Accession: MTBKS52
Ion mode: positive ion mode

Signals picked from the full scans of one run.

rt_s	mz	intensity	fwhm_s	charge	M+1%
480	117.956	6.1e0	5	-	-
480	145.960	5.8e0	5	-	-
480	299.257	1.1e1	3	-	-
481	282.914	4.1e0	5	-	-
482	112.022	3.3e1	3	-	-
482	111.987	2.1e1	3	-	-
482	158.004	1.5e1	6	-	-
483	143.958	1.6e1	11	-	-
483	101.011	4.1e0	4	-	-
484	115.965	1.6e1	10	-	-
484	607.339	7.1e0	3	-	-
484	550.315	2.5e1	4	-	-
484	145.927	7.4e0	3	-	-
484	137.990	4.9e0	5	-	-
485	102.092	1.7e1	3	-	-
485	139.972	1.0e1	5	-	-
485	111.985	1.7e1	4	-	-
486	159.976	1.4e1	6	-	-
486	547.299	7.1e0	3	-	-
486	176.973	5.1e0	4	-	-
486	186.963	4.3e1	9	-	-
486	236.940	8.1e0	3	-	-
487	158.007	1.1e1	6	-	-
487	185.004	7.1e0	5	-	-
488	102.506	4.1e0	5	-	-
488	131.977	4.1e0	3	-	-
489	102.095	1.8e1	7	-	-
490	158.000	1.0e1	5	-	-
490	153.019	5.1e0	5	-	-
490	115.968	1.7e1	13	-	-
490	228.199	1.7e1	3	-	-
491	144.988	6.0e0	7	-	-
491	182.988	3.0e1	26	-	-
491	112.524	8.1e0	7	-	-
491	100.015	7.1e0	4	-	-
492	111.522	1.3e1	8	-	-
493	145.966	7.1e0	5	-	-
494	130.971	4.5e1	23	-	-
494	201.012	2.9e1	11	-	-
494	130.009	7.1e0	4	-	-
495	102.093	2.4e1	8	-	-
495	184.993	1.0e1	4	-	-
495	102.135	5.1e0	4	-	-
496	100.512	2.2e1	4	-	-
496	100.012	6.1e0	7	-	-
496	102.012	4.1e0	4	-	-
497	169.985	1.4e1	5	-	-
497	113.014	5.1e0	4	-	-
498	228.201	2.3e1	8	-	-
498	130.012	6.1e0	6	-	-
499	142.968	1.3e1	5	-	-
499	169.978	1.3e1	6	-	-
499	149.963	9.1e0	7	-	-
500	145.929	1.3e1	4	-	-
500	113.020	1.0e1	4	-	-
502	241.890	1.6e1	2	-	-
502	139.998	1.4e1	4	-	-
504	156.984	4.1e0	4	-	-
505	171.994	1.0e1	4	-	-
505	186.961	4.0e1	6	-	-
506	169.981	1.4e1	3	-	-
506	184.991	1.0e1	3	-	-
506	145.961	7.1e0	3	-	-
506	160.976	4.1e0	5	-	-
506	143.982	1.0e1	5	-	-
508	112.523	6.1e0	8	-	-
508	102.093	1.9e1	13	-	-
509	140.991	8.1e0	6	-	-
509	100.510	2.1e1	33	-	-
509	303.893	1.3e1	4	-	-
511	186.962	3.1e1	8	-	-
511	111.987	2.2e1	4	-	-
511	126.976	5.0e0	6	-	-
511	147.974	5.1e0	3	-	-
512	182.984	2.8e1	5	-	-
512	158.007	1.3e1	5	-	-
512	241.891	1.4e1	6	-	-
512	102.015	7.5e0	4	-	-
512	102.511	4.1e0	7	-	-
513	145.934	1.2e1	7	-	-
513	100.014	7.1e0	6	-	-
513	202.002	6.1e0	3	-	-
513	128.956	4.2e1	26	-	-
515	138.989	5.1e0	5	-	-
516	159.973	1.3e1	4	-	-
516	142.966	1.3e1	5	-	-
516	282.922	5.1e0	3	-	-
517	113.069	8.0e0	3	-	-
518	184.988	1.6e1	7	-	-
518	265.120	8.1e0	2	-	-
518	113.018	7.1e0	5	-	-
519	100.015	5.1e0	2	-	-
520	156.976	9.1e0	5	-	-
520	149.956	5.3e0	5	-	-
520	100.015	5.1e0	2	-	-
521	169.981	1.1e1	13	-	-
521	111.520	1.4e1	11	-	-
521	117.960	6.1e0	5	-	-
521	102.026	6.1e0	6	-	-
521	126.956	5.1e0	3	-	-
522	185.994	1.1e1	7	-	-
522	101.073	6.9e0	3	-	-
522	100.020	5.1e0	7	-	-
523	100.513	2.3e1	6	-	-
523	112.969	9.1e0	4	-	-
523	186.961	3.9e1	3	-	-
523	137.989	8.1e0	6	-	-
523	275.890	6.6e0	6	-	-
524	140.989	5.9e0	3	-	-
525	182.985	2.2e1	5	-	-
525	184.986	1.2e1	6	-	-
525	169.978	1.2e1	5	-	-
525	130.968	3.6e1	12	-	-
525	159.963	1.3e1	5	-	-
525	100.020	5.1e0	7	-	-
526	185.990	1.7e1	10	-	-
526	142.965	1.2e1	2	-	-
526	176.979	6.1e0	5	-	-
527	111.987	2.0e1	13	-	-
527	159.970	1.2e1	6	-	-
528	158.007	1.2e1	4	-	-
529	100.012	8.1e0	4	-	-
529	140.996	7.1e0	5	-	-
529	114.976	7.1e0	4	-	-
529	102.132	5.1e0	4	-	-
529	143.960	1.4e1	5	-	-
530	112.517	9.3e0	8	-	-
530	149.956	8.1e0	6	-	-
530	176.971	4.1e0	3	-	-
530	100.512	1.8e1	3	-	-
530	171.999	1.0e1	6	-	-
531	112.019	4.4e1	51	-	-
531	130.969	3.3e1	5	-	-
531	111.986	1.8e1	2	-	-
532	115.968	1.8e1	9	-	-
532	110.522	5.1e0	3	-	-
533	130.013	5.1e0	6	-	-
534	186.960	3.3e1	11	-	-
534	113.019	9.1e0	3	-	-
534	100.511	2.5e1	13	-	-
534	102.096	1.6e1	6	-	-
534	159.970	1.2e1	12	-	-
537	155.005	1.8e1	5	-	-
537	140.966	6.1e0	5	-	-
537	183.981	5.4e0	4	-	-
537	149.032	4.1e0	4	-	-
537	112.965	1.1e1	3	-	-
537	140.998	8.1e0	10	-	-
538	130.973	3.2e1	11	-	-
538	182.987	2.8e1	5	-	-
538	143.962	1.4e1	3	-	-
539	111.986	1.9e1	6	-	-
539	241.892	1.8e1	3	-	-
539	169.976	9.1e0	3	-	-
539	267.132	3.6e1	4	-	-
540	419.220	2.5e1	4	-	-
540	121.066	3.2e1	5	-	-
540	486.094	1.8e1	8	-	-
540	143.959	1.2e1	6	-	-
540	114.983	4.8e0	4	-	-
541	425.143	1.5e1	4	-	-
541	102.035	7.2e0	5	-	-
541	156.974	7.1e0	5	-	-
541	114.968	5.1e0	6	-	-
541	147.068	1.2e1	5	-	-
542	115.970	1.7e1	8	-	-
542	106.077	6.1e0	4	-	-
542	404.207	2.9e1	4	-	-
542	267.126	2.7e1	2	-	-
542	176.981	5.1e0	6	-	-
542	182.197	4.1e0	4	-	-
543	474.251	3.4e1	6	1	30
543	488.250	1.3e1	3	-	-
543	171.148	6.1e0	5	-	-
543	113.018	5.1e0	5	-	-
544	111.982	1.7e1	9	-	-
545	467.235	1.1e1	6	-	-
546	155.001	3.6e1	6	-	-
546	184.990	1.5e1	7	-	-
546	169.985	1.5e1	5	-	-
546	489.269	7.1e0	5	-	-
547	182.988	2.4e1	3	-	-
547	111.520	1.6e1	8	-	-
547	112.514	5.1e0	3	-	-
547	101.506	4.1e0	4	-	-
548	466.225	2.1e1	10	-	-
548	369.165	1.2e1	6	-	-
548	156.980	9.1e0	4	-	-
548	142.963	7.1e0	2	-	-
548	114.970	6.1e0	5	-	-
548	117.937	5.1e0	10	-	-
548	140.999	1.0e1	4	-	-
548	144.985	5.5e0	5	-	-
549	102.095	2.4e1	15	-	-
549	488.256	5.1e0	4	-	-
551	149.027	8.1e0	5	-	-
551	121.064	1.9e1	6	-	-
551	101.072	6.1e0	4	-	-
552	404.213	1.7e1	2	-	-
553	100.512	2.1e1	12	-	-
